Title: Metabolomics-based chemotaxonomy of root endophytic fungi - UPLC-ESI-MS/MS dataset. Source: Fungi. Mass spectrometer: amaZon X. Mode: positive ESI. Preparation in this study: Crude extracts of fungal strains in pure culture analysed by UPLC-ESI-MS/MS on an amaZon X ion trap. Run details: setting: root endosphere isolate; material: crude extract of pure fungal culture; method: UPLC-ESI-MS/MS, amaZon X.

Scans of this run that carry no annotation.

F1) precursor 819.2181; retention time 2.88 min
masses <- c(420.9178, 421.8552, 421.0782)
heights <- c(100, 17, 11)

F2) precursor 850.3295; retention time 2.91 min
masses <- c(790.0779, 759.9792, 391.8342, 711.9930, 832.0582, 682.0468, 451.8127, 772.0447, 422.8493, 622.0757, 671.9999, 791.0285, 669.9851, 789.1597)
heights <- c(100, 30, 24, 24, 19, 17, 17, 16, 16, 14, 13, 13, 12, 12)

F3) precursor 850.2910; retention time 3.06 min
masses <- c(789.9722, 760.1177, 670.0191, 512.9388, 699.9716, 640.0876, 422.7936, 729.9459, 809.6480, 601.2196, 391.7723, 831.7412, 789.1330, 419.7635)
heights <- c(100, 48, 43, 36, 33, 32, 32, 32, 30, 30, 29, 28, 28, 27)

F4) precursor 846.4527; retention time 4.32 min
masses <- c(509.8683, 467.8514, 573.9531, 510.8676, 585.9482, 804.0838, 535.9425, 468.8399, 329.8342, 786.1048, 586.9269, 633.9529, 574.9601, 805.1406)
heights <- c(100, 77, 33, 30, 27, 22, 18, 15, 12, 12, 12, 10, 9, 9)

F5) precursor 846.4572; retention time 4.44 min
masses <- c(509.9124, 467.8238, 585.9213, 804.0723, 573.9611, 786.1080, 805.0736, 669.1780, 449.7881, 523.9219, 510.8700, 645.0850, 468.7479, 405.8968)
heights <- c(100, 51, 42, 28, 25, 21, 21, 14, 14, 13, 13, 11, 11, 11)

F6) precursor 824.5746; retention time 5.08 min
masses <- c(558.1175, 573.1197, 573.9178, 572.0386, 571.0569, 806.1208, 559.1830, 560.1692, 415.9987, 401.9359, 556.9143, 557.1869, 797.1821, 517.8079)
heights <- c(100, 80, 69, 49, 36, 31, 28, 19, 15, 13, 12, 11, 11, 10)

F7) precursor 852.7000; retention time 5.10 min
masses <- c(706.3622, 708.3920, 834.2973, 834.9432, 586.8842, 707.3278, 609.1471, 805.7792, 654.8655, 618.9612, 380.1484, 572.0476, 445.8096, 673.9066)
heights <- c(100, 65, 35, 33, 24, 24, 24, 23, 21, 20, 20, 19, 19, 18)

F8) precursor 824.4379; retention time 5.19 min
masses <- c(787.1565, 788.1102, 456.7852, 789.1475, 805.1346, 458.7926, 745.0541, 456.9991, 558.0632, 446.8478, 788.7825, 572.0215, 473.9485, 489.0084)
heights <- c(100, 74, 40, 32, 22, 22, 18, 14, 14, 13, 13, 13, 13, 12)

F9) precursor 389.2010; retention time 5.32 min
masses <- c(328.9357, 287.1216, 286.8651, 347.7408, 131.0527, 172.9879, 210.9582, 212.9000)
heights <- c(100, 24, 21, 17, 12, 12, 8, 8)

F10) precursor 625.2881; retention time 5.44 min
masses <- c(488.0032, 488.9341, 462.0860, 459.8968, 338.0132, 325.8849, 487.6545, 200.8428, 363.7751, 607.1566, 605.9108, 364.9792, 489.8741, 201.1214)
heights <- c(100, 23, 15, 9, 6, 6, 6, 6, 5, 4, 4, 4, 4, 4)

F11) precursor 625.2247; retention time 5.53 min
masses <- c(488.9639, 488.0073, 322.9786, 511.7723, 306.8975, 487.0245, 551.1458, 445.8966, 581.2096, 605.9330, 360.8343, 485.9588, 200.8966, 606.1108)
heights <- c(100, 90, 34, 31, 31, 27, 22, 22, 20, 20, 17, 16, 16, 16)

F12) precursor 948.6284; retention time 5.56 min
masses <- c(560.0247, 929.1167, 740.1931, 561.0320, 916.0894, 930.2260, 666.9718, 821.5551, 931.3740, 535.6969, 902.3084, 536.1165, 901.8857, 932.1954)
heights <- c(100, 44, 39, 34, 27, 24, 24, 22, 22, 22, 21, 20, 20, 18)

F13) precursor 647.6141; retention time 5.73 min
masses <- c(603.2327, 629.2641, 630.2425, 604.2104, 557.2443, 619.3116, 585.1598, 601.2898, 558.2428, 611.2816, 575.2199, 605.2780, 631.2676, 602.2465)
heights <- c(100, 92, 35, 28, 24, 20, 19, 14, 9, 8, 8, 7, 6, 6)

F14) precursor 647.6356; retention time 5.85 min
masses <- c(603.2366, 629.2303, 630.2333, 604.1914, 557.1823, 585.1819, 575.1600, 619.1751, 558.1437, 602.3124, 601.3544, 620.3347, 500.1946, 611.2399)
heights <- c(100, 93, 41, 38, 25, 12, 12, 12, 11, 10, 9, 9, 9, 9)

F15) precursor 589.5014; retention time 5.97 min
masses <- c(321.9857, 393.0533, 208.9575, 380.9937, 394.0720, 323.0134, 475.9779, 267.9643, 570.0101, 321.3610, 381.9660, 181.0920, 292.8539, 268.1730)
heights <- c(100, 53, 29, 17, 16, 14, 13, 13, 12, 11, 10, 9, 7, 7)

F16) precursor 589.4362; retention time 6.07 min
masses <- c(393.0187, 321.9351, 476.0845, 382.1158, 412.9907, 258.1154, 181.1022, 381.0517, 336.0851, 572.1766, 267.8852)
heights <- c(100, 79, 31, 28, 21, 14, 12, 11, 11, 10, 5)

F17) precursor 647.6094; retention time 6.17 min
masses <- c(603.2106, 629.2650, 604.1991, 585.3108, 601.2473, 586.1467, 557.3085, 585.1031, 605.2329, 463.1453, 558.2679, 500.3625, 542.8969, 372.7721)
heights <- c(100, 49, 24, 18, 12, 9, 9, 8, 7, 7, 7, 7, 6, 6)

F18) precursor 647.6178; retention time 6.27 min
masses <- c(603.2378, 629.2495, 604.2261, 630.3124, 557.2103, 585.1952, 601.2653, 605.1878, 619.2710, 631.2542, 500.1693, 620.2942, 501.2194, 575.1979)
heights <- c(100, 92, 33, 26, 19, 15, 15, 11, 10, 9, 7, 7, 7, 6)

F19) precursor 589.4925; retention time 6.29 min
masses <- c(321.9382, 392.9029, 268.1793, 323.0846, 571.2092, 327.3343, 293.8576, 559.0532, 531.2132, 381.0535, 180.9284, 393.9906, 570.0846, 548.0225)
heights <- c(100, 86, 61, 59, 58, 55, 42, 37, 33, 31, 30, 28, 25, 19)

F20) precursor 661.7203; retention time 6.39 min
masses <- c(617.2506, 601.2559, 618.2542, 557.2222, 585.2412, 629.3235, 611.2471, 602.2200, 633.3686, 472.0931, 558.2110, 559.2066, 630.2411, 619.2576)
heights <- c(100, 41, 23, 18, 15, 15, 14, 12, 9, 8, 6, 6, 6, 6)

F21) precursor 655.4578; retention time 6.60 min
masses <- c(596.1057, 637.2042, 523.0355, 597.1422, 582.0662, 595.1221, 524.0529, 583.2189, 598.2111, 418.3641, 596.3297, 579.2158, 611.3300, 638.1259)
heights <- c(100, 48, 41, 34, 28, 27, 24, 21, 11, 10, 9, 9, 9, 9)

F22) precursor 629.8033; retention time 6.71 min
masses <- c(557.2229, 601.2651, 500.1480, 558.1917, 611.2623, 602.2679, 583.2605, 501.1663, 585.2358, 488.1077, 612.2448, 387.0259, 584.2546, 458.0714)
heights <- c(100, 78, 37, 29, 29, 26, 22, 21, 16, 13, 11, 10, 9, 8)

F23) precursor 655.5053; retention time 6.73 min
masses <- c(596.1989, 609.1780, 636.1470, 582.0219, 618.2500, 627.8660, 619.2112, 637.2411, 517.8964, 605.9901, 368.9594, 595.1149, 610.1616, 478.0219)
heights <- c(100, 71, 59, 35, 29, 29, 26, 22, 21, 21, 18, 17, 16, 12)

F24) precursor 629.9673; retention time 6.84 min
masses <- c(613.2838, 601.2468, 255.9938, 514.1112, 611.2153, 557.2052, 412.9525, 558.1979, 500.2229, 602.2943, 595.2574, 284.0294, 387.0086, 347.8713)
heights <- c(100, 76, 42, 41, 39, 38, 38, 34, 29, 26, 23, 21, 19, 18)

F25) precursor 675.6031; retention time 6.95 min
masses <- c(631.2498, 657.3271, 632.3039, 585.1798, 658.2842, 613.2835, 603.2740, 647.3585, 586.3026, 659.3188, 629.3616, 633.2353, 629.1517, 534.3369)
heights <- c(100, 53, 35, 26, 23, 21, 15, 15, 11, 10, 10, 9, 8, 7)

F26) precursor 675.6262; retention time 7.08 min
masses <- c(631.3276, 657.2972, 632.3146, 657.5230, 563.2205, 528.1107, 585.3113, 535.3344, 626.2054, 647.8967, 591.0530, 604.1165, 586.2791, 541.3655)
heights <- c(100, 85, 72, 69, 40, 23, 23, 23, 16, 16, 15, 14, 11, 11)

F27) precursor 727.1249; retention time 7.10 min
masses <- c(673.1174, 613.0217, 656.3978, 490.8654, 448.8969, 707.3345, 646.2353, 619.3342, 564.9598, 335.1470, 663.2722, 233.9906, 709.2097, 304.9904)
heights <- c(100, 39, 34, 26, 25, 24, 24, 24, 21, 21, 21, 20, 19, 18)

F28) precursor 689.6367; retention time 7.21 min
masses <- c(645.2889, 657.2891, 316.9572, 646.3029, 613.2083, 661.3453, 671.2874, 393.9871, 629.3068, 658.2769, 317.9604, 477.0303, 647.3829, 585.3905)
heights <- c(100, 42, 31, 30, 21, 11, 11, 10, 10, 8, 7, 7, 6, 6)

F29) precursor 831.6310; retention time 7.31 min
masses <- c(595.2600, 726.3882, 613.2949, 727.3409, 596.2734, 813.4618, 614.1944, 613.6351, 814.4661, 548.1584, 496.2194, 612.7995, 614.3745, 725.9116)
heights <- c(100, 93, 80, 35, 34, 33, 21, 16, 13, 9, 5, 4, 4, 4)

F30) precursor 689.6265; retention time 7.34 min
masses <- c(645.2831, 657.3696, 671.3587, 667.8972, 659.1661, 318.1033, 672.3135, 658.2072, 482.8342, 646.3382, 529.3039, 316.9275, 534.2093, 566.9592)
heights <- c(100, 42, 33, 29, 29, 28, 21, 18, 17, 15, 15, 15, 14, 14)
